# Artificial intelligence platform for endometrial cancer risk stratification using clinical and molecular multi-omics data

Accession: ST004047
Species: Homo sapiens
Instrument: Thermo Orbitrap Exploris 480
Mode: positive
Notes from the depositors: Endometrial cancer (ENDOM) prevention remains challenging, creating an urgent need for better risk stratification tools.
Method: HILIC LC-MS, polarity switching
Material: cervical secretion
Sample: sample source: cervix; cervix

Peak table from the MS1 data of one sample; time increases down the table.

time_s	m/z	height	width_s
320	744.968	3.0e5	7
320	700.440	2.8e5	19
320	297.153	2.8e5	4
320	88.076	2.7e5	19
320	169.986	1.9e6	13
320	150.112	7.7e5	16
320	185.960	6.3e5	15
320	332.956	5.9e5	9
320	634.401	4.5e5	16
320	566.329	3.0e5	5
320	441.997	2.8e5	7
320	879.881	2.6e5	10
321	316.982	7.7e5	9
321	463.979	6.4e5	6
321	303.078	3.9e5	4
321	265.122	3.1e5	5
321	752.392	2.5e5	4
321	739.423	2.4e5	12
322	239.106	9.0e5	6
322	479.953	6.5e5	8
322	626.949	4.2e5	6
322	277.062	3.4e5	5
322	287.104	3.3e5	5
322	610.975	3.1e5	8
322	261.088	3.1e5	5
322	363.090	6.0e5	10
322	222.149	4.4e5	7
323	146.081	5.0e5	7
323	859.842	3.5e5	10
323	642.924	2.4e5	5
324	362.086	3.7e5	5
324	872.543	3.7e5	26
325	130.097	2.9e6	14
325	141.066	6.9e5	12
325	379.064	4.6e5	17
325	590.375	3.8e5	20
325	82.065	2.8e5	14
325	228.134	2.4e5	5
326	100.076	3.9e5	59
326	123.055	3.8e5	7
326	375.098	3.5e5	23
326	972.602	2.7e5	3
327	255.145	1.3e6	5
327	116.082	4.4e5	34
327	775.485	2.4e5	13
328	197.053	3.7e5	5
328	184.144	3.4e5	21
328	955.590	3.4e5	5
328	101.071	3.0e5	43
328	538.116	2.9e5	15
328	981.607	4.9e5	11
328	911.566	4.7e5	5
328	832.519	4.1e5	4
328	1148.706	4.0e5	6
328	546.348	3.9e5	13
328	236.165	3.5e5	9
328	740.464	3.1e5	6
328	678.928	2.7e5	5
328	888.986	2.4e5	5
329	184.072	7.7e5	5
329	262.201	7.6e5	8
329	946.585	5.3e5	7
329	901.559	5.3e5	3
329	819.509	5.2e5	6
329	916.567	4.9e5	4
329	1016.628	4.1e5	13
329	1034.638	4.1e5	3
329	934.577	3.8e5	5
329	1043.446	3.5e5	5
329	811.505	3.2e5	9
329	1026.633	3.2e5	7
329	914.566	2.9e5	4
329	936.582	2.7e5	6
329	522.143	2.5e5	7
330	205.120	1.0e6	7
330	1166.717	6.5e5	5
330	884.549	5.7e5	5
330	967.597	5.3e5	7
330	899.558	5.0e5	5
330	1122.691	4.7e5	13
330	876.546	4.5e5	10
330	198.087	4.4e5	5
330	850.529	4.3e5	11
330	277.097	3.8e5	10
330	931.580	3.6e5	7
330	686.434	3.4e5	5
330	767.479	3.4e5	5
330	1046.648	3.4e5	4
330	854.531	3.4e5	13
330	951.589	3.3e5	11
330	997.616	3.2e5	11
330	953.590	3.2e5	9
330	964.196	3.1e5	6
330	960.930	3.0e5	5
330	958.594	2.8e5	7
330	1078.866	2.7e5	11
330	156.077	2.6e5	7
330	1052.053	2.6e5	7
330	1052.651	2.5e5	9
330	539.100	1.2e6	18
